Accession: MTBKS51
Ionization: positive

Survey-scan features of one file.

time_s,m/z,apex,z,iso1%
10,102.014,3.6e1,-,-
23,186.961,3.7e1,-,-
31,186.956,3.7e1,-,-
37,118.943,4.9e1,-,-
39,118.947,4.0e1,-,-
40,143.962,3.6e1,-,-
41,112.114,4.5e1,-,-
42,129.140,3.9e1,-,-
43,151.037,1.4e2,-,-
43,225.989,1.1e2,-,-
43,222.909,9.4e1,-,-
43,183.964,7.2e1,-,-
43,123.042,6.3e1,-,-
43,129.025,4.7e1,-,-
43,130.019,4.1e1,-,-
43,255.939,4.1e1,-,-
43,198.941,1.5e2,-,-
43,149.955,1.4e2,-,-
43,114.989,1.3e2,-,-
43,224.990,1.2e2,-,-
43,265.930,1.1e2,-,-
43,125.987,1.0e2,-,-
43,268.945,9.1e1,-,-
43,202.972,8.3e1,-,-
43,382.921,7.6e1,-,-
43,224.906,7.0e1,-,-
43,151.953,6.7e1,-,-
43,214.916,6.7e1,-,-
43,384.919,6.1e1,-,-
43,105.965,5.8e1,-,-
43,296.941,5.4e1,-,-
43,105.005,5.0e1,-,-
43,412.912,4.1e1,-,-
43,308.887,3.9e1,-,-
44,263.933,1.2e2,-,-
44,100.025,7.0e1,-,-
44,201.977,6.6e1,-,-
44,133.001,5.1e1,-,-
44,153.951,5.6e1,-,-
50,158.095,8.7e1,-,-
50,322.969,8.4e1,-,-
50,139.916,1.5e2,-,-
50,184.074,1.4e2,-,-
50,348.777,1.0e2,-,-
50,133.063,9.6e1,-,-
50,341.811,8.8e1,-,-
51,105.114,1.4e2,-,-
51,104.358,1.3e2,-,-
51,104.403,8.3e1,-,-
51,270.204,5.5e1,-,-
51,247.058,5.4e1,-,-
51,431.987,4.3e1,-,-
51,149.068,5.7e1,-,-
51,120.067,5.2e1,-,-
52,102.055,1.2e2,-,-
52,189.134,4.3e1,-,-
52,219.030,6.7e1,-,-
53,591.030,7.8e1,-,-
53,564.202,7.2e1,-,-
54,605.002,5.8e1,-,-
54,157.096,4.4e1,-,-
54,302.027,9.9e1,-,-
55,264.020,7.2e1,-,-
55,518.996,7.1e1,-,-
55,304.150,4.8e1,-,-
55,427.087,1.4e2,-,-
56,586.194,1.5e2,-,-
56,343.121,1.3e2,-,-
56,724.173,1.3e2,-,-
56,837.109,1.3e2,-,-
56,461.987,1.2e2,-,-
56,489.184,1.0e2,-,-
56,476.154,9.3e1,-,-
56,258.107,8.1e1,-,-
56,1047.254,7.6e1,-,-
56,462.177,6.5e1,-,-
56,483.097,5.7e1,-,-
56,189.041,5.7e1,-,-
56,127.040,1.5e2,-,-
56,145.052,1.1e2,-,-
56,302.131,1.1e2,-,-
56,377.042,9.6e1,-,-
56,348.068,7.6e1,-,-
56,249.038,6.6e1,-,-
56,106.051,5.9e1,-,-
56,115.039,5.0e1,-,-
56,143.036,4.8e1,-,-
56,157.017,4.7e1,-,-
56,1021.151,4.4e1,-,-
56,129.020,4.3e1,-,-
57,545.117,1.2e2,-,-
57,495.006,9.3e1,-,-
57,499.939,7.2e1,-,-
57,265.014,6.9e1,-,-
57,397.031,4.1e1,-,-
57,702.047,4.6e1,-,-
58,516.993,1.5e2,-,-
59,277.029,1.2e2,-,-
59,230.991,9.8e1,-,-
59,174.890,3.8e1,-,-
59,118.087,1.4e2,1,10
59,460.188,5.8e1,-,-
60,778.041,5.4e1,-,-
61,320.037,4.9e1,-,-
61,756.048,7.1e1,-,-
62,756.057,5.3e1,-,-
64,534.135,3.6e1,-,-
66,148.062,4.8e1,-,-
66,437.947,4.0e1,-,-
67,619.990,5.4e1,-,-
67,277.030,4.9e1,-,-
68,397.986,5.4e1,-,-
70,175.120,1.0e2,-,-
70,707.050,4.7e1,-,-
71,705.062,1.2e2,-,-
71,810.929,6.8e1,-,-
71,639.104,4.8e1,-,-
71,706.051,3.6e1,-,-
71,677.052,8.4e1,-,-
71,693.024,5.9e1,-,-
71,340.079,4.4e1,-,-
72,619.981,4.9e1,-,-
72,233.058,3.8e1,-,-
73,335.004,3.9e1,-,-
73,639.097,5.2e1,-,-
74,280.084,1.4e2,-,-
74,619.989,4.6e1,-,-
75,415.961,3.7e1,-,-
76,263.016,4.8e1,-,-
77,344.080,7.5e1,-,-
77,182.031,8.5e1,-,-
77,397.993,4.9e1,-,-
78,131.091,8.3e1,-,-
78,115.039,5.1e1,-,-
79,302.128,5.1e1,-,-
79,693.013,5.2e1,-,-
80,124.041,5.2e1,-,-
80,810.931,4.6e1,-,-
80,360.033,6.1e1,-,-
80,335.006,4.3e1,-,-
80,503.985,3.6e1,-,-
82,304.040,6.6e1,-,-
82,677.051,5.7e1,-,-
82,158.963,4.6e1,-,-
82,663.064,4.2e1,-,-
82,413.957,7.2e1,-,-
82,576.002,3.7e1,-,-
83,141.960,1.0e2,-,-
85,1080.049,6.1e1,-,-
85,816.142,3.7e1,-,-
86,340.078,9.5e1,-,-
86,133.033,8.3e1,1,11
86,706.062,5.5e1,-,-
86,707.054,4.2e1,-,-
86,104.056,3.9e1,-,-
86,150.058,1.5e2,1,13
86,304.038,6.7e1,-,-
87,721.023,6.7e1,-,-
87,113.965,5.3e1,-,-
87,615.163,4.6e1,-,-
87,1079.043,4.2e1,-,-
88,233.058,1.2e2,-,-
88,308.517,5.3e1,-,-
88,707.065,4.5e1,-,-
88,1079.023,4.4e1,-,-
88,615.153,4.2e1,-,-
88,162.023,8.0e1,-,-
88,251.068,5.0e1,-,-
89,664.099,1.1e2,1,42
90,415.959,3.7e1,-,-
90,1023.119,7.0e1,1,49
92,454.973,4.2e1,-,-
93,320.035,5.6e1,-,-
93,319.042,6.3e1,-,-
94,320.039,6.7e1,-,-
94,415.959,4.4e1,-,-
94,810.934,4.2e1,-,-
94,663.058,1.1e2,1,40
94,334.998,4.5e1,-,-
95,625.978,4.3e1,-,-
95,692.014,8.3e1,-,-
95,972.160,7.9e1,1,45
95,661.080,5.9e1,-,-
96,575.997,1.2e2,-,-
96,145.051,4.5e1,-,-
96,888.995,3.8e1,-,-
96,719.055,1.1e2,1,34
96,663.065,1.0e2,-,-
96,397.985,9.3e1,-,-
96,1102.035,6.2e1,1,53
97,287.965,1.4e2,-,-
97,397.989,8.4e1,-,-
97,757.011,6.5e1,-,-
97,1022.082,5.9e1,1,55
97,454.979,4.3e1,-,-
97,287.968,1.3e2,-,-
97,567.032,4.5e1,-,-
97,888.982,3.9e1,-,-
97,450.007,3.7e1,-,-
98,302.062,5.0e1,-,-
99,304.040,1.1e2,-,-
100,336.002,4.0e1,-,-
101,326.964,1.2e2,-,-
101,228.010,4.2e1,-,-
102,211.965,1.3e2,1,13
102,307.073,5.2e1,2,31
102,228.007,5.1e1,-,-
102,285.938,4.9e1,-,-
103,228.968,1.1e2,1,20
105,141.960,1.5e2,-,-
110,408.095,4.2e1,-,-
111,470.100,5.8e1,-,-
111,309.028,4.5e1,-,-
111,322.102,4.3e1,-,-
112,380.038,5.9e1,-,-
112,349.085,3.7e1,-,-
112,538.113,1.2e2,1,27
112,312.127,9.5e1,-,-
112,136.076,9.3e1,-,-
112,101.023,7.1e1,-,-
112,308.577,5.5e1,-,-
112,346.042,4.8e1,-,-
113,130.050,1.2e2,-,-
113,298.563,8.3e1,1,18
113,666.052,6.8e1,1,61
113,409.081,6.5e1,-,-
113,275.561,5.6e1,-,-
114,241.152,4.4e1,-,-
114,113.025,4.4e1,-,-
114,166.074,6.0e1,-,-
114,328.119,5.5e1,-,-
115,239.064,4.7e1,-,-
117,158.003,8.4e1,-,-
120,473.202,8.1e1,-,-
120,412.155,8.0e1,-,-
120,138.093,7.7e1,-,-
122,164.075,1.0e2,1,13
122,116.072,6.8e1,-,-
122,148.053,4.6e1,-,-
122,152.058,4.5e1,-,-
124,392.103,5.8e1,-,-
124,140.033,1.2e2,-,-
124,102.126,5.4e1,-,-
134,282.152,7.3e1,-,-
134,319.046,5.6e1,-,-
134,303.085,3.9e1,-,-
135,132.049,1.3e2,-,-
135,318.048,7.1e1,-,-
135,427.972,7.0e1,-,-
135,348.014,5.1e1,-,-
135,692.080,4.8e1,-,-
136,323.062,9.1e1,2,31
141,146.062,1.3e2,1,17
142,403.109,7.8e1,-,-
144,180.064,1.2e2,-,-
144,508.139,8.4e1,-,-
145,192.066,1.2e2,-,-
145,211.080,1.0e2,-,-
146,125.023,9.7e1,-,-
146,514.143,8.5e1,-,-
146,358.999,5.8e1,-,-
146,343.039,5.2e1,-,-
147,143.037,3.7e1,-,-
147,130.011,4.0e1,-,-
148,391.075,5.2e1,-,-
150,508.137,6.8e1,-,-
151,127.039,1.4e2,-,-
151,311.071,1.1e2,-,-
151,327.044,9.2e1,-,-
151,750.025,8.4e1,-,-
151,313.047,6.2e1,-,-
152,461.955,1.3e2,-,-
152,431.996,9.6e1,-,-
152,380.993,9.3e1,1,40
152,118.033,7.2e1,-,-
152,148.025,6.3e1,-,-
152,241.051,1.1e2,-,-
153,454.161,1.3e2,-,-
154,167.091,1.1e2,-,-
154,121.085,6.3e1,-,-
154,186.959,5.5e1,-,-
156,158.003,9.5e1,-,-
158,158.081,1.5e2,1,11
158,358.084,7.5e1,-,-
158,342.112,3.9e1,-,-
159,365.186,6.0e1,-,-
159,195.124,3.7e1,-,-
160,162.055,6.4e1,-,-
163,225.073,6.1e1,-,-
164,282.974,9.2e1,-,-
164,228.048,6.9e1,-,-
164,479.039,4.9e1,-,-
164,182.046,4.4e1,-,-
164,111.021,3.9e1,-,-
166,154.988,3.7e1,-,-
168,354.070,3.7e1,-,-
169,534.006,1.0e2,-,-
169,174.971,5.8e1,-,-
169,299.048,4.7e1,-,-
169,793.080,4.7e1,-,-
173,102.014,4.7e1,-,-
173,319.123,4.6e1,-,-
173,186.957,6.2e1,-,-
176,454.119,3.9e1,-,-
177,128.952,6.7e1,-,-
178,244.972,5.0e1,-,-
179,284.990,8.6e1,-,-
181,239.145,6.2e1,-,-
182,186.955,6.0e1,-,-
185,111.021,3.9e1,-,-
187,130.009,5.1e1,-,-
191,155.035,9.9e1,-,-
191,382.014,8.2e1,-,-
191,137.023,5.4e1,-,-
191,459.199,3.9e1,-,-
192,413.133,7.1e1,-,-
192,211.059,6.8e1,-,-
192,426.013,4.4e1,-,-
193,173.025,4.8e1,-,-
195,102.014,4.6e1,-,-
195,158.003,1.1e2,-,-
197,732.246,5.0e1,-,-
197,307.167,4.3e1,-,-
197,186.957,6.5e1,-,-
198,128.950,6.5e1,-,-
200,208.065,1.3e2,-,-
200,817.147,1.1e2,-,-
200,422.015,1.0e2,-,-
200,498.163,7.5e1,-,-
200,989.200,6.6e1,-,-
200,518.068,6.5e1,-,-
200,209.057,6.2e1,-,-
200,1013.124,5.9e1,-,-
200,393.064,4.9e1,-,-
200,502.977,1.5e2,1,23
200,203.129,1.5e2,-,-
200,1041.111,1.3e2,-,-
200,1040.104,1.1e2,-,-
200,185.123,1.0e2,-,-
200,1011.150,8.7e1,1,56
200,753.055,7.9e1,-,-
200,138.128,5.8e1,-,-
200,438.110,5.3e1,-,-
200,960.161,5.0e1,-,-
200,239.048,4.7e1,-,-
200,306.025,4.4e1,-,-
200,136.112,3.9e1,-,-
200,516.085,3.8e1,-,-
201,234.097,5.9e1,-,-
202,427.020,4.2e1,-,-
203,211.059,5.9e1,-,-
204,353.998,8.3e1,-,-
204,409.109,5.8e1,-,-
205,425.073,1.3e2,-,-
205,411.080,1.0e2,-,-
205,441.042,8.9e1,-,-
205,320.017,4.2e1,-,-
207,186.957,6.1e1,-,-
207,148.081,4.7e1,-,-
208,369.114,1.2e2,-,-
209,186.960,6.2e1,1,12
210,102.015,4.4e1,-,-
210,457.104,6.6e1,-,-
212,369.110,1.4e2,-,-
212,757.198,1.0e2,1,43
215,207.065,4.2e1,-,-
217,186.959,5.8e1,-,-
220,387.124,4.3e1,-,-
220,219.101,3.7e1,-,-
221,125.024,5.4e1,-,-
221,202.126,5.6e1,-,-
222,407.097,8.0e1,-,-
222,353.133,8.7e1,-,-
223,207.065,1.1e2,-,-
223,433.105,1.5e2,-,-
224,422.130,1.2e2,-,-
224,385.043,6.6e1,-,-
225,364.118,1.5e2,-,-
225,1137.253,5.6e1,1,87
227,633.227,4.0e1,-,-
228,174.969,5.3e1,-,-
229,409.102,1.5e2,-,-
229,487.042,1.4e2,1,24
229,828.148,1.3e2,-,-
229,673.105,1.3e2,-,-
229,369.113,1.2e2,-,-
229,414.074,1.2e2,-,-
229,325.110,1.1e2,-,-
229,811.181,1.1e2,-,-
229,1059.203,9.2e1,-,-
229,236.131,9.1e1,-,-
229,418.161,8.9e1,-,-
229,993.726,8.4e1,2,81
229,602.073,7.7e1,-,-
229,599.136,7.1e1,-,-
229,550.176,5.3e1,-,-
229,349.067,4.1e1,-,-
229,448.040,4.1e1,-,-
229,482.048,3.8e1,-,-
229,175.039,1.5e2,-,-
